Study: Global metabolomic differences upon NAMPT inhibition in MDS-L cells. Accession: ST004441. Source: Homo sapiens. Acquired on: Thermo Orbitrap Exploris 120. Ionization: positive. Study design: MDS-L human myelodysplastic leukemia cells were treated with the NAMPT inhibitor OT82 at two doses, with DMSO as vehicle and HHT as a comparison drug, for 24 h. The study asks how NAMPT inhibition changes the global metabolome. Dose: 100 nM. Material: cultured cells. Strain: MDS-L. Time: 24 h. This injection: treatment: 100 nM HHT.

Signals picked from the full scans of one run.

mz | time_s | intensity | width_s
328.357 | 134 | 1.3e5 | 2
372.882 | 134 | 1.2e5 | 12
808.584 | 134 | 1.1e5 | 10
346.347 | 134 | 7.4e4 | 2
191.143 | 134 | 6.4e4 | 1
500.380 | 134 | 6.3e4 | 2
286.310 | 134 | 6.0e4 | 2
454.374 | 134 | 4.5e4 | 4
467.183 | 134 | 4.3e4 | 2
451.267 | 134 | 4.3e4 | 2
704.579 | 134 | 4.3e4 | 5
224.988 | 134 | 3.5e4 | 2
405.238 | 134 | 3.5e4 | 2
297.242 | 134 | 3.0e4 | 4
172.006 | 134 | 2.8e4 | 2
474.285 | 134 | 3.7e5 | 4
101.071 | 134 | 1.9e5 | 2
385.201 | 134 | 7.3e4 | 2
452.358 | 134 | 5.0e4 | 2
413.288 | 134 | 4.7e4 | 2
235.133 | 134 | 4.6e4 | 2
132.102 | 134 | 4.4e4 | 4
112.520 | 134 | 4.3e4 | 2
250.178 | 134 | 3.8e4 | 11
133.905 | 134 | 3.4e4 | 7
431.325 | 134 | 3.2e4 | 1
438.379 | 134 | 3.0e4 | 4
360.311 | 134 | 2.7e4 | 2
183.080 | 134 | 1.2e5 | 2
180.990 | 134 | 9.6e4 | 24
456.353 | 134 | 8.1e4 | 2
535.288 | 134 | 6.9e4 | 2
207.018 | 134 | 6.5e4 | 6
166.097 | 134 | 6.4e4 | 3
161.082 | 134 | 6.1e4 | 2
337.235 | 134 | 5.9e4 | 3
125.071 | 134 | 5.4e4 | 3
331.188 | 134 | 5.4e4 | 1
369.262 | 134 | 5.3e4 | 2
552.286 | 134 | 5.3e4 | 1
223.169 | 134 | 5.2e4 | 2
358.347 | 134 | 5.2e4 | 3
406.244 | 134 | 3.8e4 | 2
169.145 | 134 | 3.5e4 | 6
140.996 | 134 | 3.1e4 | 4
769.593 | 134 | 2.8e4 | 5
370.355 | 134 | 4.2e5 | 20
99.055 | 134 | 3.8e5 | 3
337.105 | 134 | 2.3e5 | 1
288.253 | 134 | 1.5e5 | 2
183.988 | 134 | 8.5e4 | 4
155.129 | 134 | 8.3e4 | 3
444.275 | 134 | 7.4e4 | 1
367.332 | 134 | 6.7e4 | 1
351.214 | 134 | 5.7e4 | 2
496.385 | 134 | 5.0e4 | 2
412.327 | 134 | 4.8e4 | 2
417.282 | 134 | 4.5e4 | 1
501.340 | 134 | 4.5e4 | 2
461.308 | 134 | 3.8e4 | 1
305.209 | 134 | 3.8e4 | 4
187.148 | 134 | 3.8e4 | 1
457.314 | 134 | 3.8e4 | 3
408.257 | 134 | 3.7e4 | 2
547.382 | 134 | 3.4e4 | 2
748.528 | 134 | 2.9e4 | 6
224.012 | 134 | 2.8e4 | 6
302.233 | 135 | 4.4e5 | 2
330.264 | 135 | 4.3e5 | 2
574.301 | 135 | 1.8e5 | 1
285.206 | 135 | 1.6e5 | 2
502.280 | 135 | 9.4e4 | 1
329.230 | 135 | 8.6e4 | 2
373.256 | 135 | 7.3e4 | 2
551.226 | 135 | 7.2e4 | 1
249.182 | 135 | 6.1e4 | 1
323.162 | 135 | 5.9e4 | 2
319.188 | 135 | 5.3e4 | 2
310.236 | 135 | 4.5e4 | 1
368.301 | 135 | 4.4e4 | 1
205.159 | 135 | 4.3e4 | 2
503.356 | 135 | 4.1e4 | 2
546.270 | 135 | 3.7e4 | 2
376.357 | 135 | 2.7e4 | 2
129.128 | 135 | 5.9e4 | 2
532.327 | 135 | 3.6e4 | 1
504.360 | 135 | 3.1e4 | 4
109.524 | 135 | 3.0e4 | 9
488.301 | 135 | 1.4e5 | 3
367.246 | 135 | 3.5e4 | 5
414.241 | 136 | 4.4e5 | 1
391.165 | 136 | 2.0e5 | 2
465.225 | 136 | 6.1e4 | 2
361.233 | 136 | 5.6e4 | 2
299.258 | 136 | 4.7e4 | 1
281.248 | 136 | 4.1e4 | 4
291.193 | 136 | 3.4e4 | 4
277.177 | 136 | 3.3e4 | 3
269.211 | 136 | 2.9e4 | 5
450.217 | 136 | 1.8e5 | 2
427.141 | 136 | 1.2e5 | 1
193.122 | 136 | 1.2e5 | 2
179.093 | 136 | 9.7e4 | 1
754.536 | 136 | 8.8e4 | 9
369.183 | 136 | 8.5e4 | 1
386.209 | 136 | 7.9e4 | 2
452.214 | 136 | 7.8e4 | 2
149.060 | 136 | 7.0e4 | 2
550.270 | 136 | 5.0e4 | 1
405.159 | 136 | 4.8e4 | 1
230.211 | 136 | 4.4e4 | 2
769.557 | 136 | 3.5e4 | 8
706.539 | 136 | 3.5e4 | 8
527.194 | 136 | 3.4e4 | 1
326.378 | 136 | 1.7e5 | 2
209.154 | 136 | 1.6e5 | 2
111.522 | 136 | 9.5e4 | 5
111.117 | 136 | 4.3e4 | 2
138.995 | 136 | 4.1e4 | 6
746.511 | 136 | 3.8e4 | 14
112.520 | 136 | 3.6e4 | 1
429.138 | 136 | 3.3e4 | 2
314.269 | 136 | 3.0e4 | 6
663.454 | 136 | 2.8e4 | 5
752.559 | 136 | 2.7e4 | 5
782.568 | 136 | 2.5e5 | 12
416.374 | 136 | 1.1e5 | 3
182.009 | 136 | 1.0e5 | 2
199.169 | 136 | 7.7e4 | 2
323.123 | 136 | 3.9e4 | 1
398.363 | 136 | 2.9e4 | 3
502.317 | 137 | 3.1e5 | 1
479.241 | 137 | 2.2e5 | 1
570.238 | 137 | 1.2e5 | 1
457.259 | 137 | 5.8e4 | 1
244.227 | 137 | 5.6e4 | 1
680.481 | 137 | 3.6e4 | 3
468.390 | 137 | 2.9e4 | 3
416.256 | 137 | 2.8e4 | 1
90.008 | 137 | 4.9e4 | 2
547.163 | 137 | 4.1e4 | 1
444.275 | 137 | 9.5e4 | 2
685.436 | 137 | 4.6e4 | 9
421.199 | 137 | 3.4e4 | 2
416.243 | 137 | 3.1e4 | 2
399.216 | 137 | 2.7e4 | 1
123.079 | 137 | 9.6e4 | 3
96.068 | 137 | 3.8e4 | 2
385.293 | 137 | 3.2e4 | 3
128.118 | 138 | 3.4e5 | 1
87.092 | 138 | 2.7e5 | 1
140.082 | 138 | 2.5e5 | 3
126.103 | 138 | 1.7e5 | 2
111.092 | 138 | 1.5e5 | 2
110.071 | 138 | 1.5e5 | 2
101.071 | 138 | 1.5e5 | 2
327.214 | 138 | 1.1e5 | 6
112.087 | 138 | 1.1e5 | 2
97.076 | 138 | 1.0e5 | 2
153.113 | 138 | 1.0e5 | 2
122.071 | 138 | 8.1e4 | 2
98.071 | 138 | 7.4e4 | 3
101.035 | 138 | 6.8e4 | 1
809.587 | 138 | 5.8e4 | 10
107.061 | 138 | 5.8e4 | 2
149.082 | 138 | 3.9e4 | 3
136.087 | 138 | 3.7e4 | 2
96.056 | 138 | 3.5e4 | 2
161.082 | 138 | 2.8e4 | 3
284.331 | 138 | 2.2e5 | 6
321.204 | 138 | 2.0e5 | 3
444.251 | 138 | 1.3e5 | 1
421.175 | 138 | 5.3e4 | 1
344.280 | 138 | 4.8e4 | 3
350.290 | 138 | 4.4e4 | 6
333.204 | 138 | 4.3e4 | 3
429.319 | 138 | 3.5e4 | 4
343.340 | 138 | 5.7e4 | 4
316.248 | 138 | 4.1e4 | 3
602.448 | 138 | 2.8e4 | 2
480.233 | 138 | 2.2e5 | 2
455.160 | 138 | 1.5e5 | 1
433.178 | 138 | 1.2e5 | 1
251.128 | 138 | 9.4e4 | 2
450.204 | 138 | 8.7e4 | 2
558.422 | 138 | 4.9e4 | 2
380.350 | 138 | 3.9e4 | 4
430.259 | 139 | 3.8e5 | 2
407.183 | 139 | 3.3e5 | 2
514.395 | 139 | 6.7e4 | 2
178.068 | 139 | 3.7e4 | 2
423.157 | 139 | 3.2e4 | 1
452.202 | 139 | 2.8e4 | 2
342.337 | 139 | 2.6e5 | 4
342.300 | 139 | 6.7e4 | 2
319.224 | 139 | 5.8e4 | 3
263.128 | 139 | 4.0e4 | 2
414.228 | 139 | 4.1e5 | 2
419.183 | 139 | 3.1e5 | 2
397.201 | 139 | 1.2e5 | 1
